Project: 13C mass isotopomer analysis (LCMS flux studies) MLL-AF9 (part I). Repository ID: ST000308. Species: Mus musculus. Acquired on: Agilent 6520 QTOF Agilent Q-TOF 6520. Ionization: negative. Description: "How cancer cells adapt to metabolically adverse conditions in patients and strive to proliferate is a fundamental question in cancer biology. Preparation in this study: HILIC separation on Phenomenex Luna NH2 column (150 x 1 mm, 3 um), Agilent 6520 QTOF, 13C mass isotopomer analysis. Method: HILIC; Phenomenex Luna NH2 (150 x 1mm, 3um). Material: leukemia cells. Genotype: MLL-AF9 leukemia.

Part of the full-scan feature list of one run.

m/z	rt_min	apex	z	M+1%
345.094	2.84	1.4e3	-	-
762.492	2.86	4.4e3	-	-
536.246	2.86	3.4e3	-	-
284.048	2.86	2.9e3	-	-
805.505	2.86	2.6e3	-	-
556.239	2.86	2.1e3	-	-
899.589	2.86	2.0e3	1	57
766.526	2.86	1.6e3	-	-
237.115	2.86	1.5e3	-	-
200.055	2.86	1.2e3	-	-
873.574	2.87	4.7e3	1	48
915.584	2.87	3.0e3	1	46
943.616	2.87	2.1e3	1	61
720.478	2.87	1.3e3	-	-
552.221	2.87	1.3e3	-	-
516.339	2.87	1.3e3	-	-
869.528	2.89	4.1e3	1	52
889.568	2.89	4.0e3	1	55
691.453	2.89	3.9e3	-	-
506.323	2.89	2.6e3	1	38
140.011	2.89	2.6e3	-	-
285.049	2.89	2.6e3	-	-
901.604	2.89	2.6e3	1	56
939.580	2.89	1.9e3	1	48
526.207	2.89	1.7e3	-	-
239.237	2.89	1.4e3	-	-
422.270	2.89	1.3e3	-	-
196.037	2.91	5.2e3	-	-
522.271	2.91	3.6e3	1	38
247.055	2.91	3.4e3	-	-
934.597	2.91	3.0e3	1	40
604.460	2.91	3.0e3	1	43
490.331	2.91	2.9e3	1	49
901.597	2.91	2.5e3	1	58
959.610	2.91	2.4e3	1	56
931.589	2.91	1.7e3	-	-
534.351	2.91	1.7e3	-	-
458.291	2.91	1.2e3	-	-
961.626	2.92	6.2e3	1	57
933.595	2.92	6.0e3	1	51
554.239	2.92	4.1e3	-	-
905.565	2.92	1.7e3	1	61
955.571	2.92	1.5e3	1	55
540.265	2.94	5.2e3	-	-
945.631	2.94	3.4e3	1	59
424.792	2.94	1.6e3	-	-
456.288	2.94	1.4e3	-	-
223.100	2.96	2.3e3	-	-
444.316	2.96	1.6e3	-	-
369.247	2.96	1.3e3	-	-
539.270	2.97	3.4e3	-	-
730.509	2.99	3.7e3	-	-
442.308	2.99	2.2e3	-	-
357.292	2.99	1.5e3	-	-
705.491	2.99	1.3e3	-	-
706.500	2.99	1.3e3	-	-
249.150	3.01	5.5e3	-	-
845.533	3.01	4.5e3	-	-
355.286	3.01	3.1e3	-	-
508.334	3.01	1.7e3	-	-
498.258	3.01	1.5e3	-	-
619.457	3.01	1.5e3	-	-
656.428	3.01	1.2e3	-	-
424.247	3.02	3.4e3	1	29
618.475	3.02	1.9e3	-	-
195.068	3.04	4.2e3	-	-
763.501	3.04	3.3e3	1	66
363.212	3.04	2.4e3	1	36
358.241	3.06	3.9e3	1	28
731.494	3.06	3.6e3	1	50
370.277	3.06	3.0e3	-	-
406.248	3.06	2.5e3	-	-
757.509	3.06	2.3e3	-	-
391.288	3.06	2.3e3	-	-
141.016	3.06	2.0e3	-	-
445.129	3.06	1.7e3	-	-
766.533	3.06	1.6e3	-	-
404.239	3.06	1.4e3	-	-
387.322	3.06	1.4e3	-	-
734.514	3.06	1.3e3	-	-
378.225	3.07	1.4e3	-	-
325.283	3.09	4.9e3	-	-
331.263	3.09	3.0e3	-	-
783.528	3.09	2.5e3	-	-
381.340	3.09	2.4e3	-	-
710.479	3.09	2.4e3	-	-
342.246	3.09	2.4e3	-	-
443.318	3.09	1.6e3	-	-
709.503	3.11	3.9e3	-	-
335.293	3.11	2.3e3	-	-
445.331	3.11	1.3e3	-	-
299.257	3.12	6.2e3	1	19
407.350	3.12	2.4e3	-	-
518.358	3.12	1.9e3	-	-
286.097	3.12	1.6e3	-	-
397.313	3.12	1.3e3	-	-
389.298	3.14	2.8e3	1	31
339.206	3.14	2.3e3	-	-
416.285	3.14	1.5e3	-	-
445.341	3.14	1.3e3	-	-
399.306	3.16	5.2e3	1	37
297.277	3.16	4.7e3	-	-
308.266	3.16	4.0e3	-	-
754.523	3.16	1.8e3	1	63
300.259	3.16	1.7e3	-	-
295.262	3.16	1.6e3	-	-
337.309	3.17	4.3e3	1	29
492.342	3.17	4.1e3	-	-
808.529	3.17	2.9e3	-	-
367.354	3.17	2.2e3	-	-
767.500	3.17	1.6e3	-	-
723.494	3.17	1.6e3	-	-
341.216	3.17	1.6e3	-	-
807.532	3.17	1.5e3	-	-
317.222	3.17	1.4e3	-	-
424.789	3.17	1.3e3	-	-
693.467	3.19	3.6e3	-	-
289.058	3.19	2.7e3	-	-
409.367	3.19	2.0e3	-	-
569.367	3.19	1.8e3	1	52
803.468	3.19	1.7e3	-	-
317.226	3.19	1.6e3	-	-
377.236	3.19	1.4e3	-	-
319.238	3.21	5.3e3	1	22
339.320	3.21	2.4e3	-	-
258.921	3.21	2.1e3	-	-
777.540	3.21	1.6e3	-	-
756.519	3.21	1.6e3	-	-
287.273	3.21	1.5e3	-	-
301.218	3.21	1.5e3	-	-
724.489	3.21	1.5e3	-	-
293.177	3.21	1.3e3	-	-
544.366	3.21	1.3e3	-	-
467.320	3.22	6.1e3	-	-
689.426	3.22	6.0e3	1	47
661.396	3.22	4.2e3	-	-
181.055	3.22	2.2e3	-	-
512.332	3.22	1.9e3	-	-
687.420	3.22	1.5e3	1	54
271.229	3.22	1.5e3	-	-
388.823	3.22	1.3e3	-	-
752.537	3.24	5.4e3	-	-
383.350	3.24	4.4e3	1	30
466.159	3.24	2.4e3	-	-
493.340	3.24	2.3e3	-	-
749.508	3.24	2.2e3	-	-
337.234	3.24	1.4e3	-	-
691.450	3.26	4.0e3	1	53
121.029	3.26	3.5e3	-	-
792.558	3.26	2.5e3	-	-
263.257	3.26	2.3e3	-	-
791.548	3.26	2.0e3	-	-
480.173	3.26	1.5e3	-	-
665.437	3.26	1.4e3	-	-
743.505	3.27	5.6e3	-	-
261.251	3.27	4.5e3	1	28
279.159	3.27	3.4e3	-	-
468.323	3.27	2.9e3	1	37
490.320	3.27	2.5e3	-	-
267.233	3.27	2.3e3	-	-
662.400	3.27	2.0e3	1	56
661.537	3.27	1.6e3	-	-
265.262	3.27	1.3e3	-	-
809.530	3.27	1.2e3	-	-
259.244	3.29	5.8e3	-	-
254.219	3.29	5.1e3	-	-
737.501	3.29	4.7e3	-	-
403.313	3.29	2.8e3	-	-
260.248	3.29	1.8e3	-	-
419.327	3.29	1.6e3	-	-
491.325	3.29	1.4e3	-	-
351.220	3.31	4.9e3	1	31
239.127	3.31	3.6e3	-	-
263.260	3.31	2.6e3	-	-
427.325	3.31	1.9e3	-	-
211.079	3.31	1.5e3	-	-
829.477	3.31	1.4e3	-	-
729.553	3.31	1.4e3	-	-
401.319	3.32	5.3e3	-	-
744.508	3.32	2.4e3	-	-
419.324	3.32	1.9e3	-	-
778.519	3.32	1.6e3	-	-
390.823	3.32	1.2e3	-	-
474.386	3.34	2.4e3	-	-
845.629	3.34	2.3e3	-	-
557.289	3.34	2.2e3	-	-
167.037	3.34	2.1e3	-	-
780.539	3.34	1.7e3	1	57
195.138	3.34	1.3e3	-	-
358.238	3.34	1.3e3	-	-
735.522	3.36	5.0e3	-	-
391.354	3.36	2.6e3	-	-
648.468	3.36	2.3e3	1	38
260.068	3.36	1.4e3	-	-
658.421	3.36	1.4e3	-	-
619.437	3.36	1.3e3	-	-
450.341	3.37	5.4e3	-	-
762.506	3.37	3.9e3	1	52
134.046	3.37	3.7e3	-	-
402.322	3.37	1.6e3	-	-
756.525	3.37	1.6e3	-	-
242.077	3.39	4.6e3	-	-
533.287	3.39	3.1e3	1	41
778.530	3.39	1.5e3	-	-
411.378	3.39	1.3e3	-	-
256.058	3.41	4.0e3	-	-
258.064	3.41	3.0e3	-	-
513.309	3.41	2.1e3	1	31
711.505	3.41	1.9e3	-	-
531.275	3.41	1.8e3	1	40
862.575	3.41	1.5e3	-	-
849.640	3.41	1.4e3	-	-
696.174	3.41	1.2e3	-	-
838.538	3.42	3.1e3	-	-
820.586	3.42	2.8e3	-	-
782.534	3.42	2.4e3	-	-
447.133	3.42	1.8e3	-	-
794.532	3.42	1.7e3	-	-
369.241	3.42	1.5e3	-	-
144.990	3.42	1.3e3	-	-
727.544	3.44	3.6e3	-	-
508.276	3.44	2.3e3	-	-
766.527	3.44	2.1e3	-	-
703.537	3.44	2.0e3	-	-
218.042	3.44	1.7e3	-	-
862.591	3.44	1.3e3	-	-
278.054	3.46	4.7e3	-	-
847.632	3.46	4.4e3	-	-
732.517	3.46	3.0e3	-	-
215.032	3.46	1.8e3	-	-
888.537	3.46	1.6e3	-	-
388.827	3.46	1.6e3	-	-
697.173	3.46	1.4e3	-	-
759.535	3.47	4.7e3	-	-
733.521	3.47	3.8e3	1	47
610.414	3.47	1.5e3	-	-
211.080	3.47	1.2e3	-	-
759.529	3.49	5.4e3	-	-
193.054	3.49	1.9e3	-	-
718.487	3.49	1.3e3	-	-
846.634	3.51	5.3e3	-	-
660.567	3.51	2.0e3	-	-
211.076	3.51	1.2e3	-	-
213.184	3.52	5.2e3	-	-
686.605	3.52	2.8e3	-	-
662.479	3.52	1.9e3	-	-
261.058	3.52	1.5e3	-	-
269.215	3.54	1.5e3	-	-
804.523	3.54	1.4e3	-	-
481.257	3.56	5.7e3	-	-
848.630	3.56	2.8e3	-	-
743.518	3.56	2.6e3	-	-
839.539	3.56	1.6e3	-	-
820.608	3.57	2.8e3	-	-
888.551	3.57	1.6e3	-	-
368.246	3.59	1.4e3	-	-
245.043	3.61	2.1e3	-	-
724.511	3.61	1.6e3	-	-
199.169	3.62	6.2e3	1	19
758.530	3.62	2.8e3	-	-
753.546	3.62	2.0e3	-	-
130.992	3.62	1.3e3	-	-
365.249	3.64	1.8e3	-	-
713.187	3.64	1.4e3	-	-
849.618	3.64	1.3e3	-	-
693.470	3.69	5.4e3	1	43
838.557	3.69	3.6e3	-	-
744.509	3.71	1.6e3	-	-
688.491	3.72	3.9e3	-	-
888.566	3.72	1.7e3	-	-
658.446	3.72	1.4e3	-	-
309.171	3.74	2.6e3	-	-
257.175	3.74	2.4e3	-	-
445.131	3.74	2.0e3	-	-
630.388	3.76	1.7e3	1	42
695.478	3.76	1.6e3	-	-
236.102	3.76	1.3e3	-	-
221.151	3.76	1.3e3	-	-
353.342	3.76	1.2e3	-	-
185.153	3.77	3.4e3	-	-
725.505	3.77	1.2e3	-	-
780.522	3.79	3.3e3	-	-
329.150	3.79	2.9e3	1	30
321.074	3.79	2.4e3	-	-
395.093	3.79	1.5e3	-	-
899.531	3.79	1.3e3	-	-
859.609	3.79	1.2e3	-	-
345.108	3.81	2.2e3	-	-
689.494	3.81	1.6e3	-	-
690.500	3.82	1.6e3	1	33
824.458	3.84	2.2e3	-	-
839.558	3.84	1.9e3	-	-
781.529	3.84	1.8e3	-	-
223.169	3.84	1.7e3	-	-
188.044	3.84	1.6e3	-	-
323.071	3.84	1.5e3	-	-
864.542	3.86	3.4e3	1	65
212.086	3.86	2.1e3	-	-
812.545	3.86	1.9e3	-	-
227.194	3.86	1.6e3	-	-
889.553	3.86	1.3e3	-	-
814.538	3.87	6.2e3	-	-
267.160	3.87	3.9e3	1	30
331.146	3.87	1.3e3	-	-
312.157	3.87	1.3e3	-	-
851.529	3.89	1.8e3	1	58
822.557	3.91	5.2e3	-	-
168.065	3.91	3.1e3	-	-
890.554	3.91	1.4e3	-	-
331.138	3.91	1.4e3	-	-
151.039	3.91	1.4e3	-	-
661.539	3.92	1.7e3	-	-
806.536	3.92	1.3e3	-	-
875.527	3.92	1.3e3	-	-
221.153	3.96	2.6e3	-	-
271.150	3.96	2.0e3	-	-
253.143	3.96	2.0e3	-	-
503.096	3.96	1.9e3	1	38
220.145	3.96	1.6e3	-	-
309.181	3.96	1.6e3	-	-
741.498	3.97	3.0e3	-	-
286.097	3.97	2.4e3	-	-
275.053	3.97	1.9e3	-	-
839.548	3.97	1.7e3	-	-
877.545	3.97	1.7e3	1	62
553.189	3.97	1.6e3	-	-
279.198	3.97	1.3e3	-	-
236.104	3.99	2.3e3	-	-
465.345	3.99	1.7e3	-	-
236.171	3.99	1.5e3	-	-
138.019	3.99	1.4e3	-	-
235.179	4.01	5.3e3	-	-
271.226	4.01	4.0e3	-	-
389.302	4.01	3.5e3	-	-
822.460	4.01	1.9e3	-	-
187.133	4.01	1.7e3	-	-
825.540	4.01	1.6e3	-	-
393.366	4.02	3.0e3	-	-
368.360	4.02	2.7e3	-	-
211.079	4.02	2.4e3	-	-
403.328	4.02	1.4e3	-	-
777.548	4.02	1.2e3	-	-
345.101	4.04	3.5e3	-	-
901.543	4.04	2.8e3	-	-
463.351	4.04	2.6e3	-	-
289.058	4.06	2.7e3	-	-
720.220	4.06	1.7e3	-	-
818.598	4.06	1.3e3	-	-
502.100	4.07	1.4e3	-	-
351.215	4.09	1.8e3	-	-
194.065	4.09	1.3e3	-	-
347.090	4.09	1.3e3	-	-
241.205	4.09	1.2e3	-	-
799.547	4.11	4.9e3	-	-
351.218	4.11	2.0e3	-	-
212.087	4.11	1.5e3	-	-
451.165	4.11	1.3e3	-	-
815.540	4.12	3.1e3	-	-
674.507	4.12	1.8e3	-	-
679.544	4.14	1.6e3	1	54
227.199	4.16	1.8e3	-	-
275.055	4.16	1.7e3	-	-
321.072	4.16	1.3e3	-	-
221.081	4.16	1.2e3	-	-
800.545	4.17	2.5e3	-	-
701.557	4.17	2.0e3	-	-
360.121	4.17	1.7e3	-	-
124.990	4.17	1.6e3	-	-
825.549	4.17	1.5e3	-	-
553.192	4.17	1.5e3	-	-
213.149	4.17	1.3e3	-	-
487.402	4.19	2.0e3	-	-
173.117	4.19	2.0e3	-	-
467.160	4.22	4.9e3	-	-
359.116	4.22	4.9e3	-	-
902.548	4.22	1.5e3	-	-
791.521	4.24	5.7e3	-	-
792.519	4.24	5.5e3	-	-
487.398	4.24	2.3e3	-	-
842.569	4.24	1.8e3	-	-
817.525	4.24	1.5e3	-	-
877.541	4.24	1.3e3	-	-
660.200	4.26	2.3e3	-	-
692.652	4.26	1.7e3	-	-
855.506	4.27	1.8e3	-	-
761.557	4.27	1.7e3	-	-
479.172	4.29	6.1e3	1	46
243.194	4.31	1.3e3	-	-
336.091	4.31	1.3e3	-	-
171.059	4.32	2.2e3	-	-
667.190	4.32	1.6e3	-	-
880.559	4.32	1.5e3	-	-
715.433	4.32	1.5e3	-	-
74.007	4.34	4.0e3	-	-
602.234	4.34	1.5e3	-	-
806.502	4.34	1.4e3	-	-
388.821	4.34	1.4e3	-	-
391.049	4.36	2.8e3	-	-
891.561	4.36	1.7e3	-	-
539.323	4.36	1.6e3	-	-
